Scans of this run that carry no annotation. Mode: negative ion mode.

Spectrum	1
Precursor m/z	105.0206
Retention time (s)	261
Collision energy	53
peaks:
53.863 ... 14, 65.409 ... 15, 71.477 ... 15, 72.993 ... 41, 75.009 ... 38, 85.805 ... 18,
88.510 ... 15, 105.020 ... 100
$$$$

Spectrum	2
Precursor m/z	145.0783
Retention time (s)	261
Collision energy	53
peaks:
51.018 ... 31, 128.853 ... 33, 138.133 ... 34, 145.078 ... 100
$$$$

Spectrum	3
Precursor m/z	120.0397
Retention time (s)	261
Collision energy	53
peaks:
52.047 ... 32, 71.049 ... 32, 72.994 ... 49, 91.974 ... 67, 120.040 ... 100
$$$$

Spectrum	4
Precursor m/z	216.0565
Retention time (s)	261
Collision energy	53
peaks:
91.974 ... 17, 107.863 ... 16, 114.026 ... 100, 216.055 ... 77
$$$$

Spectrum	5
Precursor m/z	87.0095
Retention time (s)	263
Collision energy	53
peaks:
51.193 ... 7, 58.658 ... 9, 87.009 ... 100
$$$$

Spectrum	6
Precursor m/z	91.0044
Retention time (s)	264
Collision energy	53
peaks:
55.908 ... 82, 57.261 ... 73, 62.354 ... 88, 66.348 ... 75, 71.808 ... 89, 76.351 ... 100
$$$$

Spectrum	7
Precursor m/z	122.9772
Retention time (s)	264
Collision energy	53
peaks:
64.039 ... 4, 79.958 ... 100, 94.982 ... 25, 122.977 ... 35
$$$$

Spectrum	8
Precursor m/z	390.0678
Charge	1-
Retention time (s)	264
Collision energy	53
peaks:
58.978 ... 70, 59.720 ... 75, 61.988 ... 74, 96.182 ... 82, 96.788 ... 96, 98.059 ... 89,
103.276 ... 86, 166.611 ... 100, 243.518 ... 95
$$$$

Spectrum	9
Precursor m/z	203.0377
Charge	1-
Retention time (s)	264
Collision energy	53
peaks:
52.901 ... 16, 91.975 ... 48, 115.022 ... 100, 203.038 ... 76
$$$$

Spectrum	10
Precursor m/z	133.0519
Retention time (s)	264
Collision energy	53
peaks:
50.266 ... 70, 50.935 ... 83, 81.357 ... 94, 101.563 ... 100, 122.189 ... 89
$$$$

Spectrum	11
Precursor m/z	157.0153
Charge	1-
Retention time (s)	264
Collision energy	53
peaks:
50.698 ... 62, 53.030 ... 62, 53.181 ... 70, 87.302 ... 78, 89.025 ... 100
$$$$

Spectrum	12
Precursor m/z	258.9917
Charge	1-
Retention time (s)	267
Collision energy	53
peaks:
68.890 ... 2, 79.958 ... 2, 89.040 ... 4, 91.976 ... 4, 96.961 ... 5, 107.052 ... 4,
117.036 ... 3, 125.067 ... 2, 134.039 ... 29, 135.047 ... 100, 179.036 ... 38, 258.991 ... 15
$$$$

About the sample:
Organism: Rattus norvegicus
Acquired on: Thermo Q Exactive Orbitrap
Sample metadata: material: serum; time: 3 weeks treatment; treatment: fluoxetine; health: chronic social isolation (depression model); dose: 15 mg/kg/day; chromatography: HILIC; SeQuant ZIC-HILIC (150 x 2.1mm,5um)
Study: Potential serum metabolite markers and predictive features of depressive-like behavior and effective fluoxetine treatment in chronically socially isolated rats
